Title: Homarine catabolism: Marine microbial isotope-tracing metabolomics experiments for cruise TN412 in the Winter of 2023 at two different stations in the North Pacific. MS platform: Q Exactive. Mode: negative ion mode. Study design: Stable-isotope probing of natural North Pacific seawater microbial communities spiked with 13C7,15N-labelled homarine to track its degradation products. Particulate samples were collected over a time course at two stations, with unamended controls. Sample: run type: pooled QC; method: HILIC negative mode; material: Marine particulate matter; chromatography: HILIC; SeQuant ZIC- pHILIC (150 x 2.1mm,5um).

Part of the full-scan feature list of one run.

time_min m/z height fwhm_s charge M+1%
1.99 311.752 4.4e4 5 - -
2.00 101.023 2.9e4 10 - -
2.00 101.980 2.7e4 6 - -
2.00 119.001 2.7e4 16 - -
2.02 118.957 3.9e4 16 - -
2.03 329.124 5.7e4 10 - -
2.03 163.062 3.3e4 13 - -
2.05 145.086 1.0e5 6 - -
2.05 211.280 3.6e4 16 - -
2.06 112.985 9.0e4 7 - -
2.06 213.964 7.1e4 6 - -
2.06 173.118 6.3e4 5 - -
2.06 118.926 2.4e4 11 - -
2.08 145.051 4.3e4 11 - -
2.08 121.051 4.2e4 11 - -
2.09 61.017 6.6e4 6 - -
2.09 61.009 3.9e4 37 - -
2.09 183.012 3.7e4 6 - -
2.11 227.092 1.6e5 8 - -
2.11 101.982 1.5e5 18 - -
2.11 171.102 1.3e5 19 - -
2.11 120.056 4.6e4 12 - -
2.11 239.107 3.1e4 24 - -
2.11 162.939 3.0e4 6 - -
2.11 143.070 2.7e4 5 - -
2.12 162.959 3.8e4 28 - -
2.12 95.975 3.2e4 6 - -
2.12 249.046 2.9e4 22 - -
2.14 193.108 1.2e5 6 - -
2.14 105.055 8.4e4 5 - -
2.14 179.034 5.6e4 5 - -
2.14 401.241 3.9e4 6 - -
2.14 514.325 3.9e4 17 - -
2.15 224.985 1.5e5 6 - -
2.17 61.017 7.6e4 8 - -
2.17 61.027 6.2e4 12 - -
2.17 96.008 2.5e4 5 - -
2.18 283.119 1.1e5 10 - -
2.18 199.007 1.1e5 5 - -
2.18 300.182 9.2e4 8 - -
2.18 118.957 2.8e4 6 - -
2.20 375.130 1.1e5 6 - -
2.20 179.038 9.3e4 5 - -
2.20 228.161 8.2e4 7 - -
2.20 138.019 6.9e4 17 - -
2.20 255.087 3.5e4 6 - -
2.22 92.021 2.1e5 6 - -
2.22 137.023 1.3e5 5 - -
2.22 154.087 8.2e4 9 - -
2.22 129.055 7.4e4 7 - -
2.22 180.033 6.3e4 5 - -
2.23 93.000 1.3e5 5 - -
2.23 121.029 9.4e4 15 - -
2.23 229.156 5.6e4 4 - -
2.23 187.133 4.9e4 7 - -
2.25 225.161 1.4e5 6 - -
2.25 183.102 7.0e4 11 - -
2.25 211.097 4.0e4 6 - -
2.25 107.049 2.7e4 8 - -
2.26 305.125 1.3e5 6 - -
2.26 163.039 6.8e4 6 - -
2.26 349.202 5.8e4 7 - -
2.26 241.072 5.2e4 8 - -
2.26 360.240 4.0e4 4 - -
2.26 215.010 2.5e4 8 - -
2.28 131.070 2.3e5 4 - -
2.28 157.086 1.8e5 5 - -
2.28 213.044 1.1e5 5 - -
2.28 208.110 4.4e4 5 - -
2.28 199.097 3.7e4 9 - -
2.29 431.244 1.9e5 5 - -
2.29 245.103 1.6e5 4 - -
2.29 215.118 1.2e5 6 - -
2.29 143.070 8.7e4 4 - -
2.29 398.210 7.8e4 5 - -
2.29 185.081 7.7e4 5 - -
2.29 379.116 6.9e4 4 - -
2.29 187.061 4.9e4 4 - -
2.29 169.086 4.8e4 4 - -
2.29 287.993 3.1e4 7 - -
2.29 125.060 3.1e4 6 - -
2.29 111.044 2.9e4 4 - -
2.29 127.076 2.9e4 6 - -
2.31 199.061 1.0e5 5 - -
2.31 261.135 9.7e4 4 - -
2.31 122.071 4.3e4 9 - -
2.32 135.970 7.0e4 17 - -
2.32 151.039 4.8e4 67 - -
2.34 98.955 1.4e5 6 - -
2.34 87.008 4.4e4 69 - -
2.34 61.011 3.6e4 9 - -
2.35 101.060 1.8e5 35 - -
2.35 100.985 1.5e5 7 - -
2.35 90.970 5.6e4 38 - -
2.35 206.046 4.5e4 84 - -
2.35 103.003 3.3e4 9 - -
2.35 222.970 3.1e4 15 - -
2.37 233.103 1.8e5 9 - -
2.37 148.112 3.2e4 9 - -
2.37 118.956 2.5e4 6 - -
2.38 88.987 2.1e5 17 - -
2.41 132.056 2.4e5 4 - -
2.41 61.001 2.2e5 7 - -
2.41 120.056 1.5e5 4 - -
2.41 100.985 1.5e5 88 - -
2.41 105.045 1.4e5 7 - -
2.41 118.040 1.3e5 4 - -
2.41 131.035 9.8e4 4 - -
2.41 134.035 8.7e4 18 - -
2.41 157.051 7.5e4 14 - -
2.41 171.067 7.3e4 11 - -
2.41 94.992 4.7e4 16 - -
2.41 100.039 3.5e4 28 - -
2.41 239.107 2.9e4 6 - -
2.43 210.059 1.1e5 67 - -
2.43 130.040 8.4e4 9 - -
2.43 139.006 4.6e4 17 - -
2.43 157.012 3.6e4 10 - -
2.43 227.085 3.2e4 7 - -
2.43 177.078 3.0e4 7 - -
2.44 61.017 5.3e4 8 - -
2.44 99.925 4.0e4 37 - -
2.44 79.956 3.3e4 13 - -
2.44 310.878 3.0e4 10 - -
2.46 194.906 4.7e4 46 - -
2.46 78.918 2.8e4 6 - -
2.48 61.027 6.0e4 18 - -
2.48 188.939 4.5e4 57 - -
2.48 96.056 3.9e4 20 - -
2.49 342.826 5.0e4 68 - -
2.51 214.080 1.3e5 58 - -
2.51 101.982 8.8e4 19 - -
2.51 94.029 5.5e4 13 - -
2.51 61.005 5.0e4 7 - -
2.52 144.975 3.2e4 22 - -
2.52 101.023 2.7e4 13 - -
2.54 212.018 4.8e4 34 - -
2.54 276.854 4.0e4 50 - -
2.54 222.886 2.4e4 8 - -
2.55 238.128 2.9e4 8 - -
2.57 149.046 3.1e4 12 - -
2.58 211.280 2.9e4 17 - -
2.60 65.013 1.8e5 12 - -
2.60 82.040 1.8e5 10 - -
2.60 92.024 1.8e5 10 - -
2.60 82.029 1.3e5 8 - -
2.60 81.045 1.1e5 14 - -
2.60 121.051 1.1e5 6 - -
2.60 133.051 8.8e4 17 - -
2.60 159.067 7.3e4 17 - -
2.60 147.067 6.3e4 8 - -
2.60 95.975 3.9e4 17 - -
2.61 68.013 1.5e5 12 - -
2.61 115.075 1.4e5 34 - -
2.61 145.051 1.4e5 17 - -
2.61 163.062 1.1e5 10 - -
2.61 123.055 1.1e5 20 - -
2.61 136.051 9.9e4 15 - -
2.61 150.066 9.3e4 7 - -
2.61 110.035 8.6e4 11 - -
2.61 148.051 8.6e4 21 - -
2.61 111.055 7.7e4 15 - -
2.61 107.024 7.6e4 17 - -
2.61 122.035 6.7e4 10 - -
2.61 138.066 6.5e4 10 - -
2.61 124.051 6.3e4 16 - -
2.61 65.997 6.3e4 14 - -
2.61 95.024 5.9e4 13 - -
2.61 186.078 5.7e4 17 - -
2.61 175.062 5.2e4 8 - -
2.61 125.035 5.1e4 7 - -
2.61 162.959 4.2e4 50 - -
2.61 148.112 4.0e4 35 - -
2.61 239.107 3.6e4 15 - -
2.61 178.934 3.4e4 20 - -
2.61 96.008 3.2e4 9 - -
2.61 146.071 3.1e4 6 - -
2.61 135.067 2.9e4 7 - -
2.63 61.027 7.3e4 11 - -
2.63 187.061 2.8e4 9 - -
2.64 141.001 1.0e5 28 - -
2.64 206.163 2.9e4 6 - -
2.66 121.040 3.5e4 23 - -
2.67 61.001 2.4e5 4 - -
2.67 265.130 4.4e4 26 - -
2.67 198.905 3.5e4 24 - -
2.67 94.992 2.7e4 9 - -
2.69 61.017 7.6e4 5 - -
2.69 162.939 4.1e4 8 - -
2.69 164.899 4.0e4 7 - -
2.69 310.878 3.1e4 22 - -
2.71 162.902 6.9e4 7 - -
2.75 96.976 3.4e4 32 - -
2.75 212.874 3.1e4 31 - -
2.77 61.008 4.6e4 9 - -
2.77 249.045 3.0e4 22 - -
2.78 184.007 4.6e4 15 - -
2.78 79.956 3.1e4 16 - -
2.80 71.013 4.4e4 16 - -
2.81 238.128 4.1e4 43 - -
2.83 101.982 8.6e4 13 - -
2.83 287.993 2.9e4 7 - -
2.84 222.970 3.5e4 8 - -
2.86 61.002 1.2e5 4 - -
2.86 61.036 7.5e4 39 - -
2.86 112.984 4.0e4 10 - -
2.86 117.018 2.3e4 4 - -
2.87 95.024 7.4e4 8 - -
2.89 154.998 4.6e4 8 - -
2.89 99.925 3.0e4 18 - -
2.89 327.985 2.3e4 6 - -
2.90 61.005 6.8e4 12 - -
2.90 133.032 2.2e4 12 - -
2.92 101.982 7.6e4 25 - -
2.94 114.935 2.5e5 35 - -
2.95 107.035 2.3e5 6 - -
2.95 91.029 1.9e5 6 - -
2.95 121.028 1.4e5 5 - -
2.95 120.056 1.3e5 10 - -
2.95 116.933 1.1e5 32 - -
2.95 68.013 1.0e5 10 - -
2.95 145.051 8.0e4 15 - -
2.95 118.040 5.7e4 8 - -
2.95 138.066 4.9e4 6 - -
2.95 212.017 4.3e4 34 - -
2.97 109.040 2.2e5 6 - -
2.97 144.975 2.7e4 13 - -
2.98 65.013 1.2e5 14 - -
2.98 82.029 8.8e4 18 - -
2.98 110.035 6.7e4 10 - -
2.98 133.051 6.4e4 19 - -
2.98 148.051 6.3e4 11 - -
2.98 157.051 6.1e4 6 - -
2.98 150.067 5.7e4 7 - -
2.98 124.051 5.5e4 11 - -
2.98 136.051 5.3e4 11 - -
3.00 339.904 2.0e5 37 - -
3.00 325.185 3.1e4 10 - -
3.01 156.996 9.3e4 14 - -
3.01 211.280 3.4e4 13 - -
3.03 111.055 5.2e4 13 - -
3.03 109.010 5.1e4 16 - -
3.03 123.901 3.9e4 35 - -
3.03 147.067 3.7e4 7 - -
3.04 152.986 3.1e4 9 - -
3.06 111.019 4.8e4 41 - -
3.06 100.039 2.9e4 19 - -
3.07 166.957 2.5e4 10 - -
3.07 185.082 2.4e4 6 - -
3.10 214.081 1.5e5 57 - -
3.12 125.035 9.2e4 15 - -
3.12 61.004 7.2e4 15 - -
3.12 151.039 4.1e4 6 - -
3.12 227.202 3.1e4 13 - -
3.14 141.001 1.0e5 25 - -
3.14 133.051 5.7e4 9 - -
3.14 146.024 5.5e4 85 - -
3.14 184.007 5.4e4 52 - -
3.14 287.993 4.4e4 8 - -
3.14 96.008 3.0e4 15 - -
3.14 119.001 2.9e4 6 - -
3.15 61.017 7.1e4 6 - -
3.15 283.630 3.8e4 23 - -
3.17 71.013 4.3e4 13 - -
3.18 281.249 2.7e4 6 - -
3.20 115.039 5.0e4 22 - -
3.20 227.076 3.5e4 42 - -
3.20 157.011 3.4e4 11 - -
3.21 96.959 1.7e5 14 - -
3.21 82.040 1.3e5 8 - -
3.21 65.013 1.2e5 5 - -
3.21 159.067 3.3e4 8 - -
3.21 211.280 3.2e4 10 - -
3.23 61.027 8.3e4 30 - -
3.23 117.055 3.8e4 35 - -
3.23 101.023 3.5e4 23 - -
3.24 212.131 4.5e4 15 - -
3.24 162.959 3.1e4 4 - -
3.24 143.071 3.0e4 20 - -
3.26 124.990 1.7e5 12 - -
3.26 129.055 4.2e4 47 - -
3.26 171.102 3.0e4 17 - -
3.26 187.061 2.9e4 6 - -
3.27 61.017 7.4e4 12 - -
3.29 61.009 5.1e4 12 - -
3.32 80.916 3.5e4 18 - -
3.32 194.906 2.4e4 10 - -
3.33 560.876 4.8e4 41 - -
3.33 249.990 2.5e4 11 - -
3.35 130.040 6.3e4 9 - -
3.35 87.008 3.7e4 32 - -
3.35 248.901 2.7e4 6 - -
3.38 114.019 3.2e4 12 - -
3.40 236.861 4.2e4 92 - -
3.40 162.959 2.6e4 7 - -
3.41 82.040 2.2e5 5 - -
3.41 91.029 2.2e5 6 - -
3.41 92.024 1.3e5 9 - -
3.41 81.045 9.7e4 9 - -
3.41 233.103 8.9e4 13 - -
3.41 123.055 8.5e4 6 - -
3.41 148.051 7.7e4 8 - -
3.41 82.029 7.5e4 12 - -
3.41 68.013 7.2e4 11 - -
3.41 65.997 6.0e4 7 - -
3.41 101.982 5.9e4 17 - -
3.41 186.078 5.8e4 10 - -
3.41 134.035 5.5e4 12 - -
3.41 95.024 5.1e4 10 - -
3.41 111.055 4.9e4 10 - -
3.41 124.051 4.9e4 10 - -
3.41 110.035 4.3e4 12 - -
3.41 107.024 3.6e4 8 - -
3.41 239.107 3.5e4 60 - -
3.43 65.013 1.3e5 6 - -
3.43 78.918 3.7e4 23 - -
3.43 151.039 3.4e4 13 - -
3.43 249.047 2.5e4 9 - -
3.44 276.854 3.1e4 21 - -
3.46 61.010 3.5e4 9 - -
3.46 87.019 2.7e4 9 - -
3.47 132.056 2.0e5 4 - -
3.47 145.051 1.2e5 11 - -
3.47 121.051 9.6e4 12 - -
3.47 105.045 8.9e4 12 - -
3.47 150.067 7.5e4 6 - -
3.47 171.067 5.9e4 15 - -
3.47 118.040 5.8e4 13 - -
3.47 159.067 5.7e4 9 - -
3.47 157.051 5.6e4 7 - -
3.47 162.067 3.8e4 11 - -
3.49 72.008 2.5e4 14 - -
3.50 61.017 6.5e4 6 - -
3.52 209.045 6.0e4 20 - -
3.52 194.906 3.4e4 9 - -
3.53 83.024 2.0e5 3 - -
3.53 148.025 3.4e4 12 - -
3.53 198.905 3.1e4 15 - -
3.53 118.926 2.4e4 7 - -
3.55 214.081 1.5e5 23 - -
3.55 101.023 4.0e4 18 - -
3.55 157.012 3.3e4 8 - -
3.56 127.003 5.1e4 17 - -
3.56 227.072 3.0e4 9 - -
3.56 63.991 2.8e4 7 - -
3.56 281.249 2.7e4 14 - -
3.58 61.036 7.6e4 26 - -
3.58 188.939 3.2e4 20 - -
3.60 311.169 4.3e4 63 - -
3.60 112.985 4.0e4 67 - -
3.60 90.970 3.1e4 14 - -
3.61 473.283 6.1e4 30 - -
3.61 157.086 2.7e4 7 - -
3.63 186.113 4.9e4 18 - -
3.63 283.630 3.4e4 29 - -
3.64 107.035 1.5e5 10 - -
3.64 141.001 8.8e4 81 - -
3.64 123.055 5.1e4 13 - -
3.64 87.008 3.5e4 17 - -
3.64 79.956 3.4e4 15 - -
3.67 95.975 4.3e4 51 - -
3.67 71.013 3.9e4 12 - -
3.71 91.029 9.7e4 5 - -
3.71 85.998 3.1e4 7 - -
3.72 221.155 4.5e4 39 - -
3.72 227.202 4.4e4 17 - -
3.74 115.075 1.7e5 83 - -
3.74 61.006 6.6e4 17 - -
3.74 560.876 3.7e4 11 - -
3.74 248.901 2.9e4 13 - -
3.75 63.991 3.3e4 8 - -
3.77 222.970 4.8e4 26 - -
3.77 162.959 3.5e4 19 - -
3.78 206.163 3.9e4 9 - -
3.78 342.826 3.2e4 20 - -
3.78 215.010 2.9e4 11 - -
3.78 178.026 2.8e4 12 - -
3.81 107.035 1.5e5 6 - -
3.81 109.040 1.2e5 4 - -
3.81 91.029 9.6e4 4 - -
3.81 265.130 6.7e4 17 - -
3.81 198.905 2.3e4 11 - -
3.84 249.045 3.3e4 8 - -
3.86 186.113 3.6e4 5 - -
3.88 61.037 3.8e4 8 - -
3.88 126.904 3.4e4 10 - -
3.88 151.039 3.3e4 22 - -
3.89 238.128 4.6e4 47 - -
3.91 61.017 6.4e4 19 - -
3.91 61.008 4.4e4 25 - -
3.91 196.910 4.3e4 9 - -
3.91 72.992 2.9e4 8 - -
3.91 100.039 2.3e4 10 - -
3.92 107.035 1.6e5 5 - -
3.92 132.056 1.1e5 4 - -
3.92 91.029 1.1e5 4 - -
3.92 133.991 9.5e4 13 - -
3.92 171.066 4.5e4 6 - -
3.92 99.044 2.3e4 6 - -
3.94 276.854 2.9e4 9 - -
